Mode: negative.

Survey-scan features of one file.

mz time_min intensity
187.069 1.31 1.8e1
145.015 1.31 1.0e1
162.889 1.31 1.0e1
177.033 1.31 7.1e0
358.029 1.32 3.4e1
288.070 1.33 2.5e1
115.004 1.33 1.1e1
667.063 1.34 2.1e1
242.070 1.34 4.1e0
565.924 1.36 4.1e0
183.011 1.37 1.7e1
197.054 1.37 5.1e0
226.993 1.37 4.1e0
152.896 1.40 1.9e1
145.057 1.40 8.6e0
102.946 1.40 8.5e0
133.012 1.40 7.1e0
346.029 1.40 3.0e1
356.995 1.40 1.2e1
112.982 1.41 9.1e0
706.027 1.43 1.2e1
795.002 1.43 3.0e0
391.988 1.44 1.5e1
135.058 1.44 1.4e1
433.946 1.44 1.1e1
652.119 1.45 3.3e1
653.087 1.45 1.7e1
458.953 1.45 1.3e1
840.979 1.45 9.9e0
230.950 1.45 3.2e1
314.991 1.45 2.6e1
376.024 1.45 1.5e1
232.954 1.45 9.1e0
127.047 1.45 7.1e0
329.069 1.45 6.1e0
707.027 1.46 2.0e1
571.955 1.46 1.5e1
720.999 1.46 1.4e1
619.998 1.46 1.4e1
638.123 1.46 1.4e1
185.052 1.46 9.1e0
199.069 1.46 7.7e0
228.096 1.47 1.0e1
764.029 1.48 3.5e1
255.076 1.48 3.0e1
664.059 1.48 2.3e1
358.001 1.48 2.1e1
704.006 1.48 2.1e1
341.108 1.48 1.9e1
743.102 1.48 1.8e1
847.112 1.48 1.6e1
325.983 1.48 1.2e1
459.937 1.48 1.0e1
355.070 1.48 7.1e0
914.229 1.49 1.1e1
102.947 1.49 5.1e0
765.049 1.51 2.3e1
137.010 1.51 3.6e1
782.081 1.51 1.9e1
173.009 1.51 1.2e1
164.897 1.52 6.6e0
796.032 1.53 2.0e1
662.085 1.54 2.2e1
907.031 1.54 2.0e1
129.026 1.54 1.5e1
558.049 1.54 1.2e1
893.992 1.54 1.2e1
913.260 1.55 2.1e1
733.038 1.55 6.1e0
411.905 1.55 5.1e0
155.952 1.56 1.4e1
678.989 1.56 9.1e0
620.008 1.56 1.9e1
1101.144 1.56 1.8e1
103.919 1.56 9.1e0
718.940 1.58 2.2e1
183.015 1.58 1.9e1
169.995 1.58 6.1e0
681.994 1.59 2.1e1
682.961 1.59 1.5e1
831.861 1.59 9.8e0
927.943 1.59 6.1e0
666.010 1.60 1.8e1
719.912 1.60 1.1e1
207.920 1.60 1.0e1
251.907 1.61 2.5e1
491.961 1.61 1.2e1
438.816 1.61 1.2e1
162.899 1.61 9.1e0
928.999 1.62 1.7e1
116.927 1.62 1.4e1
311.935 1.62 1.4e1
515.987 1.62 2.5e1
874.095 1.62 2.5e1
530.957 1.62 1.1e1
1025.974 1.62 9.6e0
1367.032 1.62 9.1e0
685.899 1.62 7.1e0
509.979 1.62 6.1e0
1365.030 1.63 1.6e1
